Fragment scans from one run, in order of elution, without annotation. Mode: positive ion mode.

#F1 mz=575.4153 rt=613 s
{"mzs": [87.0449, 99.0819, 108.0875, 115.0778, 117.0924, 137.1080, 157.1230, 166.1291, 175.1341, 233.1768, 313.2035, 331.2106, 337.1076, 387.2399, 389.2540, 429.2812, 445.2842, 447.2973, 448.2984, 505.3398, 563.3809, 575.4185], "intensities": [40, 33, 100, 44, 75, 53, 60, 28, 60, 24, 17, 17, 16, 18, 68, 18, 16, 77, 23, 57, 39, 40]}

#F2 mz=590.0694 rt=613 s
{"mzs": [117.0923, 155.0789, 174.0730, 175.0707, 203.0931, 204.0912, 232.1178, 233.1135, 247.0515, 249.0618, 261.1380, 262.1356, 307.1021, 365.1478, 389.2563, 409.2693, 447.2942, 496.3341, 505.3401, 559.0234, 563.3836, 590.0688], "intensities": [2, 1, 4, 1, 2, 1, 3, 1, 1, 3, 1, 1, 1, 1, 1, 1, 2, 1, 1, 1, 1, 100]}

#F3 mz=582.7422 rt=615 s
{"mzs": [117.0927, 175.1343, 313.2002, 351.2312, 371.2432, 380.2499, 380.7487, 389.2544, 409.2702, 409.7710, 438.2909, 438.7952, 447.2943, 448.2999, 467.3140, 467.8159, 496.3347, 496.8319, 505.3402, 525.3528, 525.8555, 563.3828], "intensities": [42, 25, 37, 20, 21, 40, 23, 100, 61, 32, 49, 27, 74, 25, 38, 23, 32, 21, 32, 27, 23, 26]}

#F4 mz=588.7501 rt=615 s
{"mzs": [155.0818, 174.0744, 175.1336, 203.0958, 204.0937, 232.1150, 249.0654, 261.1381, 262.1356, 307.1031, 351.2311, 371.2507, 380.2488, 389.2532, 423.1956, 447.2948, 467.3214, 481.2358, 558.0211, 559.0193, 563.3860, 586.0538], "intensities": [31, 80, 35, 52, 29, 65, 40, 34, 25, 32, 25, 28, 25, 29, 26, 27, 28, 32, 100, 42, 39, 59]}

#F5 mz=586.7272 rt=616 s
{"mzs": [155.0793, 174.0755, 175.0739, 203.0948, 232.1168, 233.1145, 261.1340, 313.1992, 380.2509, 389.2582, 400.2647, 409.2697, 409.7754, 438.2884, 438.7943, 447.2927, 448.2910, 467.3084, 467.8050, 525.8580, 558.0156, 563.3835], "intensities": [26, 40, 26, 39, 67, 48, 32, 32, 61, 58, 30, 43, 42, 54, 46, 41, 31, 36, 31, 29, 100, 28]}

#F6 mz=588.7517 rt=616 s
{"mzs": [117.0916, 154.0566, 155.0815, 161.0806, 174.0733, 175.0678, 203.0950, 204.0906, 232.1146, 249.0655, 261.1349, 307.0965, 365.1529, 380.2488, 389.2538, 423.1877, 447.2939, 505.3326, 539.2950, 558.0200, 563.3821, 586.0500], "intensities": [40, 21, 33, 33, 100, 46, 94, 34, 64, 59, 26, 24, 22, 29, 58, 21, 66, 37, 25, 71, 36, 48]}

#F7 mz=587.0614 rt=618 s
{"mzs": [87.0454, 108.0872, 117.0923, 154.0566, 155.0819, 174.0771, 175.1347, 203.0891, 232.1157, 233.1159, 249.0631, 261.1434, 291.1574, 313.2002, 389.2617, 447.2895, 496.3455, 505.3342, 558.0216, 559.0111], "intensities": [16, 20, 42, 18, 36, 30, 30, 29, 48, 30, 32, 16, 19, 21, 32, 18, 21, 25, 100, 15]}

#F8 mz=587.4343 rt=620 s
{"mzs": [59.0516, 87.0475, 99.0822, 108.0844, 115.0757, 117.0910, 155.0836, 157.1252, 174.0706, 175.1346, 233.1157, 233.1763, 249.0697, 290.1562, 455.9959, 558.0235, 559.0278], "intensities": [14, 25, 28, 10, 36, 58, 12, 25, 20, 43, 11, 22, 17, 19, 13, 100, 18]}

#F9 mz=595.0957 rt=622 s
{"mzs": [87.0460, 99.0821, 108.0870, 115.0758, 117.0925, 137.1079, 157.1222, 166.1289, 175.1343, 195.1493, 233.1758, 331.2107, 371.2411, 387.2393, 389.2533, 390.2542, 429.2866, 445.2849, 447.2978, 505.3366, 561.3625, 563.3829], "intensities": [68, 39, 91, 45, 100, 48, 68, 48, 65, 21, 40, 28, 18, 17, 76, 18, 19, 18, 91, 62, 20, 63]}

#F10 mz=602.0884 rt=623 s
{"mzs": [115.0768, 117.0906, 175.1351, 313.1999, 342.2230, 351.2254, 371.2451, 380.2476, 389.2546, 409.2695, 429.2876, 438.2885, 438.7940, 447.2967, 466.3065, 467.3106, 467.8152, 496.3318, 496.8326, 505.3396, 525.3525, 563.3823], "intensities": [32, 38, 27, 34, 38, 43, 25, 75, 80, 86, 28, 92, 44, 100, 26, 60, 44, 48, 32, 54, 38, 28]}

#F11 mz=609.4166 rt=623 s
{"mzs": [117.0899, 155.0788, 174.0728, 175.0701, 203.0947, 204.0909, 209.0375, 232.1140, 233.1103, 247.0527, 290.1584, 331.2111, 351.2298, 365.1461, 389.2517, 438.2903, 447.2962, 467.3126, 496.8337, 505.3453, 563.3775, 609.4160], "intensities": [2, 1, 2, 1, 2, 1, 1, 2, 2, 1, 1, 1, 1, 1, 1, 1, 2, 1, 1, 1, 2, 100]}

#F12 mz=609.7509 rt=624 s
{"mzs": [155.0766, 174.0742, 175.0698, 233.1125, 233.1762, 249.0638, 331.2093, 365.1502, 380.2493, 389.2539, 409.2664, 438.2906, 438.7931, 447.2943, 467.3142, 496.3355, 496.8337, 505.3373, 539.2739, 563.3766, 564.3759, 609.7504], "intensities": [1, 2, 2, 2, 1, 2, 1, 1, 2, 1, 1, 2, 1, 2, 1, 1, 1, 1, 1, 2, 1, 100]}

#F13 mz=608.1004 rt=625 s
{"mzs": [117.0905, 155.0800, 157.1034, 174.0738, 175.1295, 203.0943, 232.1146, 233.1144, 249.0648, 261.1382, 262.1339, 290.1554, 313.1983, 389.2570, 409.2687, 438.2946, 447.2984, 467.3162, 505.3354, 554.8854, 563.3795, 564.3842], "intensities": [53, 85, 33, 100, 33, 78, 77, 86, 61, 61, 43, 52, 34, 52, 61, 36, 46, 36, 49, 40, 91, 37]}

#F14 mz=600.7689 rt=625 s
{"mzs": [117.0928, 175.1334, 186.1258, 313.1975, 331.2101, 351.2272, 371.2459, 380.2485, 389.2536, 409.2702, 409.7737, 438.2914, 438.7906, 447.2978, 467.3125, 467.8132, 496.3329, 496.8377, 505.3380, 525.3527, 554.3777, 563.3847], "intensities": [32, 26, 25, 26, 27, 37, 36, 50, 71, 100, 52, 72, 35, 96, 64, 32, 35, 28, 53, 24, 28, 27]}

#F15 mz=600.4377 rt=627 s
{"mzs": [117.0925, 157.1047, 175.1343, 313.2024, 331.2138, 351.2255, 371.2435, 380.2473, 380.7503, 389.2559, 409.2702, 409.7713, 438.2904, 438.7909, 447.2959, 467.3095, 467.8150, 496.3354, 496.8355, 505.3393, 525.3563, 563.3803], "intensities": [50, 31, 40, 36, 31, 41, 36, 76, 26, 84, 95, 28, 86, 36, 100, 83, 36, 46, 31, 63, 34, 36]}

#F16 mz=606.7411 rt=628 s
{"mzs": [115.0787, 117.0907, 155.0799, 174.0734, 203.0938, 204.0922, 232.1152, 233.1116, 251.0613, 261.1379, 365.1483, 380.2486, 389.2502, 409.2725, 438.2885, 447.2963, 467.3101, 505.3401, 539.2737, 563.3823, 597.3179, 603.4228], "intensities": [26, 47, 45, 100, 90, 34, 75, 59, 25, 56, 33, 32, 53, 33, 36, 77, 27, 31, 34, 36, 29, 32]}

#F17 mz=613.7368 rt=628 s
{"mzs": [87.0458, 117.0927, 174.0759, 209.0359, 249.0621, 261.1332, 307.1149, 365.1477, 389.2610, 423.1888, 447.3022, 481.2341, 505.3414, 539.2834, 563.3793, 609.4050, 609.7511, 610.0871, 610.4208, 610.7528, 611.0901, 611.4094], "intensities": [3, 5, 4, 3, 6, 4, 4, 5, 4, 6, 7, 4, 5, 3, 3, 3, 11, 58, 100, 45, 13, 4]}

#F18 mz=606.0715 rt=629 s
{"mzs": [117.0920, 155.0792, 174.0756, 203.0910, 232.1158, 261.1355, 351.2285, 380.2502, 380.7514, 389.2498, 390.2553, 409.2720, 409.7707, 438.2915, 439.2928, 447.2938, 467.3100, 467.8183, 496.3344, 505.3397, 506.3431, 563.3829], "intensities": [89, 62, 80, 61, 82, 64, 60, 62, 66, 64, 57, 73, 68, 72, 59, 100, 74, 94, 58, 95, 55, 66]}

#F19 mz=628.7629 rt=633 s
{"mzs": [117.0909, 174.0747, 175.1331, 286.8806, 380.2477, 389.2469, 409.7774, 438.2983, 447.2967, 467.8050, 496.3385, 505.3313, 563.3896, 621.4268, 625.3930, 628.7634], "intensities": [3, 2, 3, 2, 2, 2, 2, 2, 2, 2, 2, 3, 2, 3, 2, 100]}

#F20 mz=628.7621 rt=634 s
{"mzs": [115.0800, 155.0781, 157.1025, 174.0721, 175.0711, 175.1323, 203.0931, 249.0645, 261.1365, 371.2459, 389.2541, 409.2667, 438.2907, 447.2975, 448.3024, 467.3069, 467.8116, 505.3371, 563.3869, 621.4202, 625.0346, 628.7626], "intensities": [1, 2, 2, 3, 1, 1, 3, 2, 2, 1, 3, 2, 1, 3, 1, 1, 1, 3, 3, 2, 1, 100]}

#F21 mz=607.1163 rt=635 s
{"mzs": [79.0662, 87.0440, 99.0816, 108.0870, 115.0771, 117.0922, 157.1263, 174.0745, 175.1330, 232.1140, 233.1767, 261.1072, 291.2122, 389.2528, 505.3416], "intensities": [9, 32, 30, 15, 28, 100, 24, 12, 26, 15, 25, 13, 14, 9, 10]}

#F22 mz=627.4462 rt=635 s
{"mzs": [115.0771, 117.0918, 174.0772, 186.1262, 203.0918, 232.1167, 249.0670, 261.1367, 380.7571, 389.2525, 409.2661, 447.2945, 467.8142, 479.9998, 496.3345, 505.3381, 542.0126, 560.0258, 621.4319, 624.0392, 624.3877, 625.0384], "intensities": [4, 4, 4, 4, 7, 4, 4, 5, 4, 5, 7, 7, 5, 4, 5, 6, 9, 6, 8, 100, 6, 21]}

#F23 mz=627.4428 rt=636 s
{"mzs": [117.0944, 155.0795, 174.0714, 203.0942, 232.1140, 261.1379, 389.2548, 409.2727, 438.2888, 438.7883, 447.2956, 467.3094, 477.9931, 505.3390, 525.3531, 542.0126, 560.0220, 563.3840, 621.4223, 624.0389, 624.3804, 625.0439], "intensities": [6, 5, 10, 10, 14, 10, 9, 11, 8, 6, 9, 7, 6, 7, 6, 10, 6, 9, 10, 100, 6, 19]}

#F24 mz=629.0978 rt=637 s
{"mzs": [117.0926, 174.0726, 175.1366, 186.1237, 203.0937, 204.0940, 233.1138, 331.2105, 342.2176, 351.2311, 380.2470, 389.2542, 409.2663, 438.2885, 447.2946, 467.3127, 467.8079, 496.3385, 505.3352, 563.3809, 621.4223, 629.0985], "intensities": [1, 1, 1, 1, 1, 1, 1, 1, 1, 1, 1, 2, 1, 2, 3, 1, 1, 1, 2, 1, 2, 100]}

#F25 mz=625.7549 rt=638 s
{"mzs": [351.9639, 393.9742, 413.9799, 415.9772, 455.9891, 475.9990, 477.9938, 478.9933, 540.0098, 541.0104, 558.0200, 559.0243, 622.0328, 623.0359, 624.0396], "intensities": [2, 4, 3, 3, 4, 4, 7, 3, 15, 9, 6, 3, 91, 100, 18]}

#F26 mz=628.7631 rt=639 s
{"mzs": [117.0929, 174.0735, 175.0698, 175.1331, 203.0936, 232.1164, 249.0646, 313.1973, 380.2475, 389.2578, 409.2696, 429.2838, 438.2910, 447.2953, 467.3126, 496.3250, 505.3348, 525.3549, 563.3813, 621.4254, 622.4309, 628.7636], "intensities": [2, 1, 1, 1, 1, 2, 1, 1, 1, 2, 1, 1, 2, 2, 1, 1, 2, 1, 2, 2, 1, 100]}

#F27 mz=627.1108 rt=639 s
{"mzs": [117.0919, 155.0767, 174.0721, 203.0905, 232.1145, 233.1118, 249.0671, 261.1341, 380.2526, 389.2535, 409.2685, 438.2891, 447.2972, 467.3129, 496.3365, 505.3395, 542.0164, 563.3835, 621.4228, 623.0353, 624.0392, 625.0433], "intensities": [9, 6, 9, 8, 12, 6, 6, 8, 6, 7, 11, 8, 14, 7, 9, 8, 9, 11, 11, 11, 100, 12]}

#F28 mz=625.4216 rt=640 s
{"mzs": [393.9744, 475.9965, 477.9925, 540.0096, 558.0220, 622.0336, 623.0366], "intensities": [2, 2, 4, 10, 4, 100, 24]}

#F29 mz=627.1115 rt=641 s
{"mzs": [117.0917, 155.0798, 174.0726, 203.0950, 232.1130, 261.1349, 313.2018, 380.2480, 389.2560, 409.2705, 438.2890, 438.7911, 447.2966, 467.8112, 496.3349, 505.3388, 542.0130, 563.3802, 621.4275, 623.0323, 624.0385, 625.0389], "intensities": [8, 5, 10, 10, 7, 5, 6, 8, 9, 10, 7, 5, 13, 6, 7, 8, 7, 6, 10, 6, 100, 16]}

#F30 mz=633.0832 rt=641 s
{"mzs": [117.0917, 203.0936, 249.0644, 250.8618, 251.0566, 261.1364, 286.8919, 288.8802, 307.0910, 307.1127, 389.2563, 447.2967, 621.4186, 622.4298, 628.7587, 629.0958, 629.4307, 629.7668, 630.1020, 630.4339, 630.7690, 631.1038], "intensities": [3, 3, 4, 3, 3, 2, 5, 5, 2, 3, 5, 3, 4, 2, 2, 15, 96, 100, 43, 12, 5, 2]}

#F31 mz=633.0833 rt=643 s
{"mzs": [115.0749, 117.0924, 174.0737, 209.0338, 249.0709, 270.8692, 286.8842, 288.8875, 365.1520, 539.2657, 563.3840, 598.3212, 621.4257, 622.4362, 629.1003, 629.4319, 629.5676, 629.6849, 629.7660, 630.0995, 630.4387, 630.7764], "intensities": [3, 5, 4, 4, 3, 3, 7, 4, 5, 3, 7, 3, 4, 4, 16, 99, 3, 3, 100, 43, 21, 3]}

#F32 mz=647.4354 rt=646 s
{"mzs": [157.1226, 174.0728, 186.1244, 261.1371, 337.1072, 338.1111, 389.2499, 445.2788, 447.2953, 496.3293, 647.4426], "intensities": [9, 10, 6, 7, 93, 8, 9, 7, 8, 9, 100]}

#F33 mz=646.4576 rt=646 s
{"mzs": [115.0755, 232.1155, 249.0645, 261.1356, 337.1057, 389.2618, 437.7915, 445.2844, 467.3150, 496.3353, 503.3188, 525.3511, 541.2728, 563.3807, 621.4223], "intensities": [30, 35, 22, 21, 100, 37, 24, 22, 21, 18, 23, 21, 19, 28, 26]}

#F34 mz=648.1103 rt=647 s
{"mzs": [156.0794, 174.0720, 175.1344, 249.0640, 313.2028, 331.2172, 337.1063, 338.1118, 389.2538, 409.2656, 438.2798, 439.2926, 447.2936, 467.3042, 496.3331, 503.3203, 505.3400, 525.3511, 563.3865, 564.3975, 621.4236, 648.1106], "intensities": [1, 3, 2, 2, 2, 1, 18, 3, 1, 2, 1, 2, 3, 1, 1, 1, 2, 1, 2, 1, 3, 100]}

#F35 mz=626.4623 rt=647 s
{"mzs": [117.0917, 479.0025, 540.0113, 541.0132, 542.0164, 559.0221, 622.0327, 623.0352, 623.3828, 624.0363], "intensities": [2, 4, 2, 11, 3, 4, 3, 100, 3, 24]}

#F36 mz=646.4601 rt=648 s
{"mzs": [115.0770, 117.0900, 175.0700, 175.1331, 232.1158, 244.1654, 337.1056, 380.2508, 389.2562, 408.2535, 409.2712, 445.2758, 447.2945, 448.3000, 467.3098, 467.8160, 496.3335, 496.8305, 505.3351, 539.2737, 563.3857, 621.4152], "intensities": [26, 39, 26, 17, 25, 20, 100, 24, 27, 17, 30, 19, 33, 22, 21, 28, 18, 23, 20, 18, 25, 31]}

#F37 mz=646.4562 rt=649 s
{"mzs": [117.0927, 174.0717, 175.1340, 203.0950, 232.1159, 261.1408, 337.1077, 342.2239, 371.2431, 380.2514, 389.2565, 409.2717, 409.7680, 438.2898, 447.2960, 467.3179, 496.3266, 496.8311, 505.3410, 563.3818, 621.4217, 622.4348], "intensities": [59, 25, 30, 43, 36, 26, 100, 21, 22, 26, 50, 71, 28, 40, 80, 21, 42, 21, 54, 33, 61, 21]}

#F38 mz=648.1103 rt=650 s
{"mzs": [117.0914, 174.0720, 233.1118, 249.0645, 313.2009, 337.1068, 351.2274, 380.2452, 389.2568, 409.2654, 438.2913, 438.7895, 447.2990, 467.3089, 467.8138, 496.3310, 505.3352, 506.3429, 525.3605, 563.3777, 621.4255, 648.1105], "intensities": [2, 1, 1, 1, 1, 6, 1, 1, 2, 2, 2, 1, 2, 3, 1, 1, 2, 1, 1, 2, 2, 100]}

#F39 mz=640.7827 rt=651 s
{"mzs": [117.0922, 186.1225, 313.2000, 351.2259, 371.2449, 380.2475, 380.7480, 389.2559, 409.2700, 409.7714, 438.2886, 438.7928, 447.2953, 467.3123, 467.8142, 496.3327, 496.8338, 505.3363, 525.3522, 554.3741, 621.4232, 638.4308], "intensities": [39, 29, 29, 58, 32, 69, 30, 100, 92, 39, 87, 36, 96, 93, 43, 66, 40, 49, 41, 39, 42, 36]}

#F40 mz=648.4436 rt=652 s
{"mzs": [117.0913, 174.0731, 186.1233, 337.1068, 371.2417, 380.2477, 389.2541, 409.2691, 438.2912, 438.7903, 447.2957, 467.3129, 467.8116, 496.3338, 496.8371, 505.3339, 506.3414, 525.3531, 554.3755, 563.3802, 621.4224, 648.4446], "intensities": [2, 1, 1, 4, 1, 2, 3, 2, 2, 1, 3, 2, 1, 2, 2, 2, 1, 1, 1, 2, 2, 100]}

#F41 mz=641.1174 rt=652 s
{"mzs": [117.0916, 157.1041, 186.1247, 233.1761, 313.2007, 351.2260, 371.2449, 380.2495, 389.2549, 409.2700, 438.2896, 438.7956, 447.2950, 467.3124, 467.8139, 496.3344, 496.8320, 505.3368, 525.3543, 554.3767, 563.3829, 621.4213], "intensities": [46, 35, 35, 30, 30, 49, 44, 78, 81, 100, 96, 49, 82, 95, 52, 74, 37, 55, 53, 30, 38, 33]}

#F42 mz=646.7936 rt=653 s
{"mzs": [117.0924, 175.1331, 203.0934, 232.1130, 313.1996, 331.2102, 337.1077, 351.2274, 380.2481, 389.2560, 409.2683, 409.7699, 438.2910, 438.7898, 447.2955, 467.3133, 467.8116, 496.3297, 505.3343, 525.8596, 563.3773, 621.4203], "intensities": [42, 38, 39, 30, 32, 28, 66, 30, 56, 74, 62, 26, 56, 26, 100, 59, 29, 40, 45, 29, 62, 69]}

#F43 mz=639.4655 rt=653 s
{"mzs": [117.0914, 186.1248, 233.1767, 313.2006, 331.2122, 351.2274, 371.2420, 380.2477, 380.7477, 389.2537, 409.2691, 409.7727, 438.2904, 438.7949, 447.2950, 467.3108, 467.8102, 496.3324, 496.8361, 505.3389, 525.3529, 621.4222], "intensities": [34, 28, 24, 30, 33, 50, 33, 77, 30, 71, 96, 31, 99, 45, 73, 100, 28, 52, 32, 55, 30, 34]}

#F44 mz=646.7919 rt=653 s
{"mzs": [117.0922, 174.0734, 186.1257, 203.0965, 232.1158, 261.1328, 337.1063, 342.2218, 380.2496, 389.2543, 409.2692, 409.7719, 438.2948, 438.7910, 447.2976, 467.3140, 467.8143, 496.3315, 505.3379, 525.3557, 563.3814, 621.4249], "intensities": [49, 40, 46, 44, 62, 37, 86, 41, 57, 78, 88, 42, 66, 48, 100, 75, 52, 63, 76, 50, 60, 89]}

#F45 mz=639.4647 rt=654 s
{"mzs": [117.0921, 175.1335, 186.1257, 313.2013, 351.2286, 371.2422, 380.2482, 380.7507, 389.2534, 409.2699, 409.7683, 438.2908, 438.7927, 447.2960, 448.3004, 467.3127, 467.8100, 496.3325, 496.8371, 505.3402, 525.3543, 621.4164], "intensities": [44, 37, 31, 32, 50, 30, 65, 36, 70, 100, 34, 98, 38, 80, 27, 76, 47, 62, 31, 55, 41, 29]}

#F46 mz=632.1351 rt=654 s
{"mzs": [87.0457, 99.0814, 108.0871, 115.0763, 117.0918, 137.1068, 157.1042, 157.1228, 166.1292, 175.1341, 186.1251, 195.1496, 233.1755, 331.2130, 389.2547, 429.2822, 447.2974, 505.3390, 563.3801, 621.4227, 629.0981, 629.4325], "intensities": [30, 26, 100, 36, 72, 42, 16, 36, 33, 44, 20, 17, 27, 16, 41, 16, 45, 57, 27, 38, 26, 17]}

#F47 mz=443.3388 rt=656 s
{"mzs": [115.9649, 294.0398, 441.3203, 443.3358], "intensities": [5, 5, 6, 100]}

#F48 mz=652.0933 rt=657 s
{"mzs": [337.1064, 338.1119, 447.2945, 648.1121, 648.4448, 648.7790, 649.1127, 649.4474, 649.7816, 650.1170], "intensities": [13, 2, 3, 8, 84, 100, 56, 20, 6, 2]}

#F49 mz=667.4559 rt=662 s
{"mzs": [117.0903, 185.1158, 261.1349, 290.1588, 365.1468, 380.2458, 389.2532, 409.2689, 409.7699, 437.2802, 438.2932, 445.2823, 447.2994, 467.3170, 496.3339, 503.3206, 505.3413, 525.3527, 563.3753, 619.4009, 621.4213, 667.4566], "intensities": [2, 2, 2, 2, 2, 3, 4, 2, 2, 3, 3, 2, 5, 2, 4, 2, 3, 2, 3, 2, 2, 100]}

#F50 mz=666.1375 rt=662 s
{"mzs": [117.0906, 174.0717, 175.1313, 215.1487, 313.1965, 351.2209, 380.2476, 380.7456, 389.2537, 409.2709, 438.2918, 438.7953, 447.2927, 466.3100, 467.3097, 467.8076, 496.3346, 554.3729, 563.3836, 621.4313, 663.4670, 664.4665], "intensities": [69, 66, 64, 35, 71, 35, 54, 58, 45, 63, 93, 35, 100, 42, 43, 50, 73, 41, 50, 64, 71, 43]}

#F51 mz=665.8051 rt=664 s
{"mzs": [155.0804, 174.0719, 175.1350, 261.1367, 351.2217, 380.2445, 387.2329, 389.2551, 409.2717, 409.7673, 438.2912, 447.2965, 467.3128, 467.8143, 496.3369, 496.8322, 505.3374, 525.3558, 563.3751, 574.3926, 621.4135, 663.4644], "intensities": [33, 36, 44, 28, 30, 29, 32, 61, 100, 33, 52, 77, 78, 44, 54, 43, 70, 32, 49, 34, 71, 48]}

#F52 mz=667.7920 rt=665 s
{"mzs": [117.0924, 174.0721, 351.2267, 380.2508, 387.2392, 389.2513, 409.2681, 409.7727, 438.2904, 438.7915, 447.2978, 467.3122, 467.8109, 487.3340, 495.3291, 496.3321, 505.3367, 525.3500, 554.3783, 563.3798, 621.4191, 667.7909], "intensities": [2, 1, 2, 2, 1, 3, 3, 1, 3, 2, 3, 2, 1, 1, 1, 2, 2, 1, 1, 2, 2, 100]}

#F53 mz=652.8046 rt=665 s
{"mzs": [87.0449, 108.0875, 115.0752, 117.0912, 137.1076, 157.1216, 166.1274, 175.1351, 176.1388, 233.1762, 331.2094, 337.1063, 338.1109, 371.2416, 389.2516, 447.2933, 505.3393, 563.3820, 621.4202, 622.4198, 649.1212, 649.4474], "intensities": [11, 43, 15, 36, 17, 15, 12, 30, 8, 18, 9, 100, 14, 8, 17, 19, 21, 21, 9, 8, 12, 14]}

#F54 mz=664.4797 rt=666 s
{"mzs": [117.0922, 313.1981, 331.2097, 351.2289, 380.2503, 380.7517, 389.2551, 409.2698, 409.7722, 438.2905, 438.7931, 447.2962, 467.3106, 467.8131, 496.3312, 496.8304, 505.3329, 525.3516, 525.8566, 563.3795, 583.4042, 621.4260], "intensities": [33, 27, 27, 28, 45, 33, 49, 75, 41, 73, 38, 100, 76, 30, 27, 28, 59, 39, 34, 51, 34, 66]}

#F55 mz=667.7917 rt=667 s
{"mzs": [117.0914, 186.1267, 313.2006, 371.2438, 380.2507, 380.7539, 389.2545, 409.2678, 409.7701, 438.2891, 438.7911, 447.2965, 448.2946, 467.3128, 496.3304, 496.8326, 505.3382, 525.3599, 554.3738, 563.3791, 621.4199, 667.7922], "intensities": [2, 1, 1, 1, 3, 1, 3, 3, 2, 3, 2, 3, 1, 3, 2, 2, 4, 2, 1, 3, 3, 100]}

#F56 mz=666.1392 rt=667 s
{"mzs": [117.0913, 157.1045, 175.1357, 186.1252, 203.0932, 232.1146, 331.2101, 351.2289, 371.2404, 380.2477, 389.2532, 409.2676, 409.7695, 438.2904, 438.7941, 447.2966, 467.3112, 496.3335, 505.3383, 525.3503, 563.3814, 621.4228], "intensities": [45, 38, 35, 37, 32, 32, 41, 49, 35, 67, 84, 100, 43, 82, 32, 90, 68, 60, 82, 75, 69, 60]}

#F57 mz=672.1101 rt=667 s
{"mzs": [117.0947, 174.0708, 175.1342, 204.0915, 209.0354, 232.1190, 247.0441, 249.0678, 365.1439, 389.2562, 506.3419, 563.3780, 597.3123, 621.4271, 655.3739, 668.1268, 668.4600, 668.7942, 669.1252, 669.4614, 669.7955, 669.9517], "intensities": [6, 6, 5, 5, 4, 4, 4, 5, 5, 5, 5, 8, 6, 9, 7, 27, 100, 96, 43, 10, 7, 6]}

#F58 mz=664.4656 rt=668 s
{"mzs": [175.1345, 186.1248, 313.2007, 331.2119, 351.2267, 380.2443, 389.2548, 409.2684, 409.7700, 438.2884, 438.7931, 447.2934, 467.3097, 467.8118, 496.3327, 496.8347, 505.3376, 525.3541, 554.3719, 563.3792, 621.4210, 622.4273], "intensities": [28, 30, 50, 27, 28, 48, 69, 68, 52, 100, 39, 93, 66, 34, 54, 44, 53, 54, 27, 48, 57, 34]}

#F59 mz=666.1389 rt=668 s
{"mzs": [117.0925, 174.0718, 175.1350, 203.0943, 313.2013, 331.2173, 351.2267, 380.2457, 389.2539, 409.2691, 438.2919, 438.7928, 447.2937, 467.3117, 467.8101, 496.3311, 496.8336, 505.3368, 506.3424, 525.3539, 563.3775, 621.4200], "intensities": [49, 43, 39, 47, 37, 39, 37, 99, 96, 88, 97, 34, 79, 72, 48, 85, 49, 100, 39, 55, 77, 94]}

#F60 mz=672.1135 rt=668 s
{"mzs": [99.0793, 174.0747, 175.0748, 232.1150, 249.0654, 286.8838, 307.1054, 365.1455, 423.1896, 447.2915, 483.2330, 539.2695, 563.3776, 621.4185, 622.4293, 667.4547, 667.7922, 668.1223, 668.4583, 668.7941, 669.1308, 669.4653], "intensities": [5, 4, 4, 5, 5, 4, 9, 5, 3, 5, 3, 5, 5, 6, 4, 4, 8, 17, 100, 64, 30, 8]}

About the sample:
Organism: Homo sapiens
MS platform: maXis
Preparation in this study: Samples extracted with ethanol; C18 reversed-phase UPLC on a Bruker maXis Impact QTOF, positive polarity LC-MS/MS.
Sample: clinical group: healthy late preterm infant; material: skin swab; method: C18 RP-UPLC maXis Impact positive mode
